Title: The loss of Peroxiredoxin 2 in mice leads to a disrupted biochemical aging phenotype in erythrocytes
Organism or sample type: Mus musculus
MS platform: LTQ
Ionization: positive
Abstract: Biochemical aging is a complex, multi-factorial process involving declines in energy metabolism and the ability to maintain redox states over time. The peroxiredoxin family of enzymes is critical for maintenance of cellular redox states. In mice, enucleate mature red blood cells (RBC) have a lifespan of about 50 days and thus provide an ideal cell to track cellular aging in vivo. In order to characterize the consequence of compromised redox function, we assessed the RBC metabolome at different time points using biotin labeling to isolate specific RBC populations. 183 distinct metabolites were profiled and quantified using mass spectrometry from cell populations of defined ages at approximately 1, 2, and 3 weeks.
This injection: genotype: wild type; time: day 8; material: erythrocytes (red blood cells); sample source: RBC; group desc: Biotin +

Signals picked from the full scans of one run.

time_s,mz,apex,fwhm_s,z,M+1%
334,849.5,2.8e4,7,-,-
334,478.4,2.6e4,2,-,-
334,758.3,2.4e4,4,-,-
334,213.1,2.0e4,25,-,-
334,662.3,1.9e4,6,-,-
334,670.8,1.6e4,5,-,-
334,515.4,1.5e4,9,-,-
334,366.1,8.4e4,5,-,-
334,486.2,6.5e4,3,1,49
334,668.0,5.7e4,3,-,-
334,864.5,5.0e4,4,1,67
334,506.1,4.2e4,2,-,-
334,803.1,4.0e4,5,-,-
334,635.7,3.9e4,3,-,-
334,379.4,3.4e4,6,-,-
334,490.3,3.2e4,2,-,-
334,785.4,3.0e4,4,-,-
334,580.1,2.9e4,3,-,-
334,866.9,2.7e4,2,-,-
334,787.1,2.7e4,6,-,-
334,862.9,2.2e4,6,-,-
334,188.2,2.2e4,23,-,-
334,716.1,2.1e4,2,-,-
334,231.2,1.9e4,5,-,-
334,226.3,1.7e4,3,-,-
334,613.4,1.7e4,4,-,-
335,665.6,8.1e4,3,1,53
335,459.4,5.5e4,3,-,-
335,483.4,4.5e4,5,-,-
335,351.3,4.3e4,4,-,-
335,508.2,3.8e4,2,-,-
335,863.7,3.3e4,2,-,-
335,778.7,2.5e4,2,-,-
335,697.4,2.3e4,4,-,-
335,526.1,2.2e4,2,-,-
335,238.2,1.7e4,4,-,-
335,882.5,1.7e4,3,-,-
335,498.3,7.9e4,2,-,-
335,522.4,6.3e4,2,-,-
335,452.2,4.2e4,4,-,-
335,700.5,3.3e4,5,-,-
335,707.4,2.9e4,6,-,-
335,877.5,2.3e4,2,-,-
335,542.2,1.7e4,3,-,-
335,164.4,5.2e4,4,-,-
335,390.4,5.1e4,12,-,-
335,192.1,2.5e4,4,-,-
336,825.8,6.3e4,2,-,-
336,740.3,2.1e4,3,-,-
336,179.0,2.1e4,8,-,-
336,216.2,1.6e4,5,-,-
336,760.2,1.6e4,3,-,-
336,697.0,6.8e4,2,-,-
336,768.0,5.8e4,4,-,-
336,679.3,3.6e4,4,-,-
336,685.8,3.4e4,2,-,-
336,314.2,2.4e4,8,-,-
336,170.2,1.8e4,4,-,-
336,218.1,1.5e4,3,-,-
336,194.1,1.1e4,3,-,-
336,148.2,1.1e4,4,-,-
336,118.2,1.1e4,3,-,-
337,478.1,7.3e4,8,-,-
337,672.8,2.1e4,4,-,-
337,660.6,2.0e4,2,-,-
337,548.5,1.9e4,4,-,-
337,542.5,2.4e4,4,-,-
337,190.1,2.1e4,3,-,-
337,220.1,1.9e4,13,-,-
337,248.2,1.6e4,3,-,-
337,404.2,7.5e4,2,-,-
337,271.3,4.9e4,2,-,-
337,614.4,2.0e4,2,-,-
337,214.2,1.4e4,3,-,-
338,853.6,4.4e4,5,-,-
338,879.0,4.3e4,5,-,-
338,693.7,2.4e4,2,-,-
338,590.2,1.9e4,4,-,-
338,252.2,1.4e4,2,-,-
338,265.2,1.3e4,4,-,-
338,890.5,7.0e4,3,-,-
338,539.3,5.2e4,2,-,-
338,913.1,3.6e4,7,-,-
338,541.4,3.4e4,2,-,-
338,877.3,3.2e4,6,-,-
338,571.4,2.3e4,4,-,-
338,132.2,1.9e4,5,-,-
338,141.1,1.6e4,3,-,-
339,891.3,8.8e4,3,-,-
339,853.0,8.5e4,2,-,-
339,825.8,7.9e4,2,-,-
339,890.0,7.0e4,3,-,-
339,894.8,6.5e4,3,-,-
339,433.3,6.5e4,3,-,-
339,764.3,5.7e4,6,-,-
339,765.4,5.6e4,4,-,-
339,526.3,4.7e4,3,-,-
339,708.4,4.5e4,2,1,58
339,649.2,3.5e4,3,-,-
339,713.2,3.4e4,5,-,-
